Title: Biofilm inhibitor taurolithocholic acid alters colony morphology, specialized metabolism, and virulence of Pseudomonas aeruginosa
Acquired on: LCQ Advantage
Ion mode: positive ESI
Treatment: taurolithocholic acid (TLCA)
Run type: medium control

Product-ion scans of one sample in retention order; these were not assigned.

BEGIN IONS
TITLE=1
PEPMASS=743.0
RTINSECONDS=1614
487.2 63
535.7 77
545.3 40
595.2 34
645.5 100
681.9 51
712.1 37
725.9 61
734.9 58
741.0 60
END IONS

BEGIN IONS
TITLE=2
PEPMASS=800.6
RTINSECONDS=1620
411.2 76
433.2 29
454.1 61
506.3 69
524.1 25
604.1 67
654.0 44
739.7 57
785.9 100
800.2 27
END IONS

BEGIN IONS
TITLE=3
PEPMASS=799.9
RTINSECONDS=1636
285.2 31
426.1 86
525.1 38
597.1 69
655.4 100
690.2 61
753.6 13
757.6 59
768.6 22
788.4 20
END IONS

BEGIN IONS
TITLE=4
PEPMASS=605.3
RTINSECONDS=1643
306.3 15
313.4 13
425.6 33
441.5 21
482.9 32
492.9 64
549.2 80
573.2 19
595.1 100
605.2 12
END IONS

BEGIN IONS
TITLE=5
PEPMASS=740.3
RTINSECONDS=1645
264.9 34
383.8 42
488.9 36
589.4 42
603.3 53
666.1 28
677.1 76
708.2 100
723.4 32
740.3 50
END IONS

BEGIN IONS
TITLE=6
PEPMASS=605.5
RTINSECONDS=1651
305.6 7
313.7 8
369.6 15
425.7 40
482.9 16
493.2 88
514.4 7
549.2 74
595.1 100
596.0 18
END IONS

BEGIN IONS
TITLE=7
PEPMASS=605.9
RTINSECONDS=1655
369.7 16
370.6 11
418.4 13
425.9 62
437.2 12
482.8 16
493.2 93
549.3 100
595.0 98
596.0 27
END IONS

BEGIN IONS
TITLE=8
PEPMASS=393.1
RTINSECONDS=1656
149.0 100
150.0 72
151.0 20
166.7 57
167.8 35
168.8 21
261.4 30
278.8 30
279.8 84
280.6 26
END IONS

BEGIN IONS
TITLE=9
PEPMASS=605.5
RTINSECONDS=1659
313.5 13
369.7 11
425.5 24
426.2 9
437.1 10
483.1 12
493.2 55
549.3 63
595.0 100
596.0 9
END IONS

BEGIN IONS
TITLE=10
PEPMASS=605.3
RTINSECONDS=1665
313.7 6
369.6 20
418.3 6
425.6 26
482.8 10
493.0 39
493.7 7
549.1 39
595.0 100
596.3 7
END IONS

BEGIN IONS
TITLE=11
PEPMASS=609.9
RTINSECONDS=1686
251.9 18
252.7 18
284.7 68
294.1 11
296.9 31
298.7 71
354.8 100
429.8 17
576.4 21
602.8 11
END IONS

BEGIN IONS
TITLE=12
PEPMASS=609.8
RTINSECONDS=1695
238.6 9
266.8 12
269.1 6
284.7 38
298.8 10
354.8 100
370.8 9
372.6 6
386.4 22
414.8 7
END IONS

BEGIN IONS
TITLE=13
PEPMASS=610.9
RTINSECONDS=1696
238.6 9
266.8 5
284.7 25
298.7 13
299.7 6
354.8 100
355.8 14
370.6 4
372.6 7
386.3 10
END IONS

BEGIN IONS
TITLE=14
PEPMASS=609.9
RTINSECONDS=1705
220.7 3
238.6 10
266.9 11
268.8 6
284.7 46
298.0 4
298.6 11
354.8 100
370.6 6
386.3 4
END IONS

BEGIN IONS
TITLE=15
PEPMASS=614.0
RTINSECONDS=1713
286.6 31
355.9 30
357.2 48
357.8 35
462.9 59
497.5 41
498.6 81
569.0 36
575.0 100
610.6 40
END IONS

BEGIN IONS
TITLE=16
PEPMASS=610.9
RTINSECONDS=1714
266.8 7
268.9 4
284.7 24
285.6 6
298.7 5
354.9 100
355.8 32
370.8 9
372.5 4
END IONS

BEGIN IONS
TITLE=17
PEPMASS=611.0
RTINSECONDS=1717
238.5 6
266.8 8
268.9 5
284.7 23
285.7 7
298.6 15
299.7 6
354.9 100
355.8 35
370.6 5
END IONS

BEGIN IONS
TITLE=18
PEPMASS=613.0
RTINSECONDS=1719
286.8 34
287.7 40
301.8 43
354.9 49
355.9 100
356.8 92
357.8 46
462.9 38
498.5 51
574.9 39
END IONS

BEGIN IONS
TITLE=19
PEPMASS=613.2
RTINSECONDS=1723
286.6 33
313.5 43
354.9 79
355.8 37
356.5 28
357.8 36
374.4 24
418.2 34
462.7 39
498.7 100
END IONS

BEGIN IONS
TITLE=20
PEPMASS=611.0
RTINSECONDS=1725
266.8 11
268.0 10
269.0 6
282.5 6
284.8 35
298.7 9
299.7 7
354.9 100
355.9 75
370.6 6
END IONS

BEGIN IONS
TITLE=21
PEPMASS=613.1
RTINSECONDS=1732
239.4 80
286.5 38
301.5 37
355.3 47
356.6 60
357.8 64
361.7 38
463.0 100
497.6 42
575.0 36
END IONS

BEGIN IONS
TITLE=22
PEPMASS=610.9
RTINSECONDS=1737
238.6 7
239.6 4
266.9 11
284.7 24
285.8 7
298.6 13
354.8 100
355.8 32
370.8 7
576.9 4
END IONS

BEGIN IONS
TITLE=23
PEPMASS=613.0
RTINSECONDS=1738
284.6 45
305.7 16
354.9 100
355.9 25
357.0 86
357.9 25
416.9 20
462.8 14
498.6 25
575.1 34
END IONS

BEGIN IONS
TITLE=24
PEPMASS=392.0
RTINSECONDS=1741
149.0 100
150.0 4
166.7 51
260.4 19
278.7 71
END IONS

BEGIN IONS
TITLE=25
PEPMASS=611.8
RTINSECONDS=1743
284.7 27
285.8 8
286.8 7
298.5 9
299.6 17
354.9 84
355.9 100
356.8 34
371.9 7
489.7 7
END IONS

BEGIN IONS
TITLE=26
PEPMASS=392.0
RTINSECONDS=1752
149.0 100
166.7 53
260.4 21
278.7 64
279.8 4
END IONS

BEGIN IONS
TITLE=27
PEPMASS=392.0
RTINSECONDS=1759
149.0 100
166.7 45
260.5 21
277.8 3
278.7 74
END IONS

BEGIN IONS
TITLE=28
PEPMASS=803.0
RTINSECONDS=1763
413.1 11
510.0 19
569.6 17
613.5 11
674.9 11
675.5 27
690.1 16
729.1 100
730.3 8
771.9 8
END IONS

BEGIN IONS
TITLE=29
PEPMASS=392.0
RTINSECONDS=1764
112.6 3
149.0 100
166.7 48
259.9 4
260.5 11
278.7 66
279.8 3
END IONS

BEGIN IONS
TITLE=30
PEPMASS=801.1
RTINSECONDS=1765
506.2 48
575.7 28
673.2 26
727.5 18
763.9 100
END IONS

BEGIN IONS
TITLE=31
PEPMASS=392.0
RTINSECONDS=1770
112.5 4
149.0 100
166.7 52
260.5 20
277.7 3
278.7 74
END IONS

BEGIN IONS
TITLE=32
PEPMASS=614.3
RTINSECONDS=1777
305.8 32
315.5 24
344.8 28
356.8 32
359.0 47
361.9 45
463.0 22
464.0 49
499.1 48
569.1 100
END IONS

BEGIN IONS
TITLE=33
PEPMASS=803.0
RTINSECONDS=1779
244.0 14
412.8 100
429.0 11
613.5 63
654.2 15
656.1 16
676.0 7
689.8 20
729.0 36
730.2 34
END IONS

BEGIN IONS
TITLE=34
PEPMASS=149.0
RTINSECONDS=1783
104.7 26
106.7 11
120.9 22
134.7 8
148.9 100
END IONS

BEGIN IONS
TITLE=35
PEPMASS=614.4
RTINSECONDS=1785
356.7 24
357.8 46
362.0 20
405.8 29
462.6 22
463.9 44
498.8 26
499.8 24
569.0 100
575.9 49
END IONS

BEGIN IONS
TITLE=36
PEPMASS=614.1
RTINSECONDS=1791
305.7 18
358.8 22
419.1 14
462.9 17
499.0 90
500.0 27
515.6 14
569.0 30
575.0 100
611.1 18
END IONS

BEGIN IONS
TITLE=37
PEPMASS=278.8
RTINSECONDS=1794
148.9 100
166.7 88
204.6 46
END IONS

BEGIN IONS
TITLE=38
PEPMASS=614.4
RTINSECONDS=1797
278.8 50
300.5 42
315.2 38
357.0 52
456.9 60
463.0 96
569.0 99
574.8 60
575.9 44
577.0 100
END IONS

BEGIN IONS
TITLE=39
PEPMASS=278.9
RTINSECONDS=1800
148.9 59
166.6 100
204.5 52
END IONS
